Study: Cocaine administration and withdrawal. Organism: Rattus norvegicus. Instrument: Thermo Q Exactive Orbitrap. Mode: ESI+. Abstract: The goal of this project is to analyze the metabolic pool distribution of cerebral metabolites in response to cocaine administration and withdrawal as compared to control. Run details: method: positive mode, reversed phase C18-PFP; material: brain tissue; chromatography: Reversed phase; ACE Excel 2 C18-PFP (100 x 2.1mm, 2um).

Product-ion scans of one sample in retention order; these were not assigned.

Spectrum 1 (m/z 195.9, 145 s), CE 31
Large (20-100%):
163.9
Small (0-20%):
177.1	178.1

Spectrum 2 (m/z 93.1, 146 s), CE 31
Large (20-100%):
75.1
Small (0-20%):
57.2	61.2	77.0	78.1

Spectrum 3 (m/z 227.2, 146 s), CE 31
Large (20-100%):
209.2
Small (0-20%):
100.2	210.3

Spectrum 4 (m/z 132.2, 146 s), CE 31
Large (20-100%):
86.1

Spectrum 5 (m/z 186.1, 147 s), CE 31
Large (20-100%):
110.1	157.1	167.1	168.2	169.1	170.1
Small (0-20%):
123.1	127.2	139.1	141.1

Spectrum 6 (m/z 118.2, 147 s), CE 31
Large (20-100%):
72.1

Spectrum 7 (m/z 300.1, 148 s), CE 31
Large (20-100%):
283.2

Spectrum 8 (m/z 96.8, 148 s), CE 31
Large (20-100%):
55.2	69.2	79.2
Small (0-20%):
66.5	67.1	68.4	81.2	97.1

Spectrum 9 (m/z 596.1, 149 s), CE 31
Large (20-100%):
460.7	487.9	502.0	525.9
Small (0-20%):
452.4	489.0	493.0	502.9	527.0	583.1

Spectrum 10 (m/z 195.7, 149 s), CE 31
Large (20-100%):
152.2	153.1	163.9
Small (0-20%):
89.1	133.2	151.1	154.2	167.1	177.1	178.1

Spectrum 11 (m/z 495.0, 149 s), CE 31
Large (20-100%):
187.1	215.1	223.1	476.1	482.3
Small (0-20%):
152.1	224.2	466.1	477.0	483.1

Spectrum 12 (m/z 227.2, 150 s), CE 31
Large (20-100%):
209.1
Small (0-20%):
100.1

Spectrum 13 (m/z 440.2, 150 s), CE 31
Large (20-100%):
152.1	223.1
Small (0-20%):
135.1	153.2	194.2	224.1

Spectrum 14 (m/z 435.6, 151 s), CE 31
Large (20-100%):
342.9	421.4	423.8
Small (0-20%):
157.1	203.1	351.9	356.8	365.8	412.3	417.8

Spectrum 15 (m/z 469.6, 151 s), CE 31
Large (20-100%):
449.0	457.6
Small (0-20%):
161.2	189.0	317.3	402.4	407.0	416.5	443.0	446.2

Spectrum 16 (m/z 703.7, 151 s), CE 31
Large (20-100%):
543.1	551.9	552.5	609.6	629.1	637.9	638.5	647.1	685.6	694.6

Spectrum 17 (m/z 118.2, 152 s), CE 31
Large (20-100%):
72.1

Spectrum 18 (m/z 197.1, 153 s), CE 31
Large (20-100%):
179.0
Small (0-20%):
151.1	164.0	169.3

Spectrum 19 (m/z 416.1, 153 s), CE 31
Large (20-100%):
399.0
Small (0-20%):
343.1

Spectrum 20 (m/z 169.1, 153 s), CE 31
Large (20-100%):
151.1

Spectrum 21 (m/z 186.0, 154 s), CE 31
Large (20-100%):
110.0	126.1	140.1	167.1	168.2	169.1	170.1
Small (0-20%):
139.2	157.2	158.1

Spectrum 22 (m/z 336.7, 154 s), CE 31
Large (20-100%):
278.1	295.2
Small (0-20%):
291.1	293.2	294.2	304.3	309.1	310.1	318.2	319.3

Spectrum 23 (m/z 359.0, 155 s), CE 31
Large (20-100%):
190.1	191.1	341.2
Small (0-20%):
328.2	329.1	330.2	340.1	342.2	359.2

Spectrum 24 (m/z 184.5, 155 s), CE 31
Large (20-100%):
110.1	167.1

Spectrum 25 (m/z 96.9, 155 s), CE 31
Large (20-100%):
55.1	69.1	79.2
Small (0-20%):
67.2	97.1

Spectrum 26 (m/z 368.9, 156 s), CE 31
Large (20-100%):
185.1
Small (0-20%):
110.1

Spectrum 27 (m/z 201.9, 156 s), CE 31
Large (20-100%):
159.1	184.1
Small (0-20%):
102.2	111.0	142.2	143.2	156.1	160.2	183.2	185.1

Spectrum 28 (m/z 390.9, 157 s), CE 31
Large (20-100%):
207.1	303.2	348.2
Small (0-20%):
302.2	304.3	321.1	347.3	364.2	372.2	373.1

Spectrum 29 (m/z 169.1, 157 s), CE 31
Large (20-100%):
150.2	151.1
Small (0-20%):
152.2

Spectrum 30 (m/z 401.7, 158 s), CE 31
Large (20-100%):
356.4	358.2	360.3	372.6	384.3	385.2
Small (0-20%):
267.9	368.9	373.7	386.2
